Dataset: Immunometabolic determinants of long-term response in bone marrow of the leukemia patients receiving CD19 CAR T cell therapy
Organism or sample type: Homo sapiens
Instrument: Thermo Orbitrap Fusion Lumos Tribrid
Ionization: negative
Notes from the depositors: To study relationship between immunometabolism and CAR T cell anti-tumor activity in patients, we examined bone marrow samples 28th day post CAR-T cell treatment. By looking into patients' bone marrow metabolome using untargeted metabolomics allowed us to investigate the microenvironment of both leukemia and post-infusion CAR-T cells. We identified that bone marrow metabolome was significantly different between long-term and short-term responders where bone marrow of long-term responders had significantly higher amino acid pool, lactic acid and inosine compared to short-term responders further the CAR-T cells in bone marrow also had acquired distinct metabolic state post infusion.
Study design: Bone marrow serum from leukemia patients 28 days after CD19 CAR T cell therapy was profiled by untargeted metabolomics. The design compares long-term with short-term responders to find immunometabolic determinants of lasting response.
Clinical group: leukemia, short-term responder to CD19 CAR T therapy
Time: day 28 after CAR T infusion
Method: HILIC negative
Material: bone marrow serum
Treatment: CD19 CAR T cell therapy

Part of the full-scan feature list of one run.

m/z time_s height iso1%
255.2329 3 1.8e7 18
146.9660 3 1.3e6 -
227.2017 3 1.1e6 14
283.2642 3 2.2e7 19
141.0169 3 2.8e6 -
116.9285 4 4.8e6 -
89.0244 7 1.9e6 -
116.9285 12 5.5e6 -
119.0169 13 1.3e6 -
155.0018 16 1.1e6 -
116.9285 19 5.9e6 -
89.0244 21 2.7e6 -
112.9856 26 1.2e7 -
89.0244 26 2.8e6 -
89.0244 28 2.8e6 -
116.9285 34 6.3e6 -
298.9429 43 3.4e7 4
244.9081 45 4.1e6 8
248.9023 45 1.2e6 10
220.9414 45 1.5e6 8
266.8885 45 1.3e6 7
495.3154 45 1.2e6 28
432.0598 45 1.2e6 17
310.8384 46 1.3e6 9
509.3309 46 1.1e6 32
229.0176 47 1.2e6 9
215.0019 47 1.8e6 6
218.9968 47 1.6e6 7
229.0539 48 4.5e6 10
435.9579 48 3.3e6 8
291.0366 48 3.0e6 11
227.0384 48 2.4e6 10
203.0020 48 2.2e6 7
204.9812 48 3.5e6 7
213.0227 49 2.6e7 9
188.9863 49 8.1e6 6
230.9969 49 1.1e6 8
273.0802 49 5.2e7 13
232.9948 49 1.9e7 8
199.0071 49 1.8e7 8
223.0071 49 1.6e6 12
421.2270 49 1.5e6 -
119.0502 49 1.3e6 -
201.0227 49 1.3e6 -
473.2829 50 2.0e7 29
352.0862 50 4.8e6 18
307.1950 50 2.7e6 18
253.0177 50 1.5e6 -
351.2213 50 1.2e6 -
279.1635 51 2.6e6 14
187.0070 51 6.7e7 7
172.9914 51 1.1e7 6
465.3047 51 6.8e6 30
265.1479 51 6.6e6 14
507.3517 51 2.9e6 30
107.0502 51 1.6e6 -
309.1712 51 1.2e6 14
479.2839 52 4.5e6 30
153.0193 52 4.4e6 -
91.0220 54 8.3e6 -
157.9010 54 2.6e6 -
245.0487 54 3.3e8 12
367.2642 54 1.0e7 27
281.0702 54 2.2e6 16
327.0522 54 1.5e6 13
503.1272 54 1.5e6 40
344.9743 54 1.2e6 -
179.8826 54 1.1e6 -
165.0408 55 4.6e7 4
149.0096 55 1.0e7 3
429.1081 55 6.2e6 31
182.9886 55 4.8e6 3
166.0404 55 4.8e6 7
250.1446 55 1.3e6 -
251.0595 55 5.3e6 -
233.1548 55 1.7e6 -
311.9748 55 1.3e6 -
313.0785 56 2.8e7 22
339.2000 56 2.6e7 20
91.0221 56 9.7e6 2
355.0891 56 9.1e6 24
297.0472 56 8.9e6 22
399.0975 56 3.5e6 28
93.0013 56 3.0e6 -
74.9907 56 2.4e6 -
141.0169 56 1.9e6 -
373.0453 56 1.6e6 25
325.1844 56 5.3e7 20
381.3739 56 8.5e6 28
395.3895 56 6.1e6 28
393.3740 56 5.0e6 -
395.1899 56 2.2e6 -
427.2163 56 2.2e6 -
239.0597 57 3.1e8 -
223.0283 57 2.8e8 -
311.1688 57 7.1e7 18
240.0600 57 5.8e7 6
224.0283 57 4.3e7 8
241.0565 57 3.2e7 -
225.0252 57 2.9e7 -
374.2450 57 9.9e6 20
353.3426 57 8.4e6 24
391.3584 57 4.2e6 32
379.3583 57 3.0e6 26
389.3425 57 1.9e6 -
377.3426 57 1.8e6 34
243.0533 57 1.3e6 -
367.1585 57 3.9e7 20
297.1530 57 2.8e7 17
311.2956 57 1.3e7 19
365.3426 57 9.3e6 24
359.2958 57 5.6e6 -
337.3114 57 5.5e6 -
363.3271 57 4.4e6 -
433.3691 57 3.6e6 28
351.3269 57 3.4e6 21
393.2781 57 3.2e6 27
339.3269 57 3.0e6 25
435.3847 57 2.4e6 31
387.3269 57 2.3e6 -
431.3533 57 1.9e6 27
445.3539 57 1.6e6 -
419.3535 57 1.5e6 37
417.3225 58 1.2e8 25
331.2643 58 7.3e7 24
309.2800 58 4.7e7 22
415.3069 58 2.0e7 26
639.5579 58 1.3e7 39
295.2644 58 6.8e6 18
423.3848 58 5.9e6 30
641.5720 58 5.1e6 -
333.2801 58 4.9e6 -
397.3325 58 4.7e6 -
425.4006 58 2.6e6 -
400.3070 58 1.4e6 -
281.2483 59 1.0e9 20
303.2330 59 2.7e8 23
283.2638 59 1.7e8 21
329.2487 59 1.0e8 25
305.2486 59 5.4e7 21
307.2643 59 3.4e7 21
411.3848 59 2.3e7 26
397.3688 59 2.0e7 28
369.1741 59 1.1e7 25
409.3691 59 9.5e6 28
421.3691 59 6.6e6 28
353.3063 59 5.4e6 28
637.5425 59 4.5e6 43
427.3796 59 2.7e6 27
70.3132 59 2.0e6 -
70.3120 59 1.5e6 -
279.2331 59 8.3e8 20
327.2330 59 1.6e8 24
389.2910 59 7.7e7 24
301.2174 59 2.1e7 19
339.2905 59 9.1e6 24
611.5263 59 8.0e6 48
609.5109 59 5.9e6 44
267.2329 59 5.4e6 24
269.2487 59 4.9e6 17
413.3641 59 3.6e6 -
407.3535 59 2.9e6 32
395.3532 59 2.6e6 -
413.2914 59 2.4e6 25
635.5262 59 1.9e6 30
585.5109 59 1.6e6 -
255.2329 60 1.5e8 18
277.2176 60 1.2e8 19
253.2174 60 7.3e7 16
311.2593 60 1.5e7 -
325.2750 60 1.3e7 17
439.3797 60 5.6e6 39
369.3375 60 4.4e6 -
437.3640 60 4.2e6 34
431.3018 60 4.0e6 24
275.2019 60 3.9e6 -
212.0022 60 3.8e6 9
251.2017 60 3.0e6 -
365.2464 60 2.8e6 22
241.2174 60 1.7e6 -
337.2752 60 1.7e6 -
361.2597 60 1.4e6 -
367.2853 60 1.4e6 -
341.2697 60 1.1e6 -
323.2593 60 1.1e6 -
557.4578 60 3.1e7 39
583.2570 60 2.5e7 37
559.4728 60 1.1e7 43
227.2017 60 9.7e6 -
249.1861 60 7.5e6 20
295.2279 60 7.3e6 20
225.1861 60 6.0e6 13
313.1196 60 5.3e6 -
223.1704 60 4.4e6 -
561.4885 60 3.9e6 -
451.3796 60 3.7e6 34
551.4682 60 2.9e6 29
531.4422 60 2.6e6 -
461.3642 60 2.3e6 35
291.1999 60 2.0e6 -
